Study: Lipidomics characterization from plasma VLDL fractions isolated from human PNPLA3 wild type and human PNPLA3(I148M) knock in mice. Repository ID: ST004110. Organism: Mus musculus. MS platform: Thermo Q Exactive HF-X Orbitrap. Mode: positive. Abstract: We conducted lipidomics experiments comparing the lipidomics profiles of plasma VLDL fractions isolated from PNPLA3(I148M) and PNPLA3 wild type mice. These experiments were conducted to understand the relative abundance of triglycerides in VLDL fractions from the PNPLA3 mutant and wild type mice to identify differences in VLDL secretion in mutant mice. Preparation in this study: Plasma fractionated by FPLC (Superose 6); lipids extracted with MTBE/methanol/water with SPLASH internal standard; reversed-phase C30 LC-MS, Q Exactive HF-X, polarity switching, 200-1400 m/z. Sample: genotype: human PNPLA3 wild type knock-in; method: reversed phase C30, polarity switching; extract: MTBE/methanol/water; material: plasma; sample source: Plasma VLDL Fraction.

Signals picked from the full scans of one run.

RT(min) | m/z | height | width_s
24.78 | 735.6385 | 1.7e5 | 9
24.78 | 524.3672 | 1.7e5 | 11
24.78 | 967.0441 | 1.6e5 | 6
24.78 | 329.1571 | 1.5e5 | 11
24.78 | 494.4773 | 1.5e5 | 11
24.79 | 637.6247 | 2.4e5 | 47
24.79 | 859.7618 | 2.2e5 | 17
24.79 | 880.9426 | 2.1e5 | 4
24.79 | 444.3237 | 2.0e5 | 72
24.79 | 335.2190 | 1.7e5 | 13
24.79 | 785.8221 | 1.5e5 | 12
24.79 | 218.1082 | 1.3e5 | 7
24.80 | 286.2376 | 2.1e5 | 23
24.80 | 475.3933 | 1.8e5 | 4
24.80 | 309.1535 | 1.6e5 | 8
24.82 | 378.3210 | 1.6e5 | 10
24.83 | 740.7017 | 2.0e5 | 10
24.83 | 222.1714 | 1.5e5 | 14
24.83 | 876.7588 | 1.3e5 | 7
24.85 | 668.6180 | 2.3e5 | 14
24.85 | 329.0051 | 2.3e5 | 51
24.85 | 1072.0621 | 2.0e5 | 6
24.85 | 365.1922 | 2.0e5 | 49
24.85 | 332.1489 | 1.8e5 | 7
24.85 | 278.1601 | 1.8e5 | 10
24.85 | 263.0816 | 1.4e5 | 4
24.86 | 341.1117 | 2.5e5 | 70
24.88 | 1022.1043 | 3.3e5 | 149
24.88 | 791.6899 | 1.8e5 | 24
24.88 | 242.1247 | 1.7e5 | 6
24.89 | 619.5965 | 2.5e5 | 34
24.89 | 1012.0153 | 2.2e5 | 52
24.89 | 406.2930 | 2.1e5 | 80
24.89 | 235.1178 | 1.9e5 | 12
24.89 | 207.1493 | 1.9e5 | 41
24.89 | 432.2807 | 1.7e5 | 9
24.89 | 281.1722 | 1.5e5 | 8
24.89 | 216.1595 | 1.4e5 | 14
24.91 | 266.1728 | 3.0e5 | 148
24.91 | 266.1475 | 2.0e5 | 24
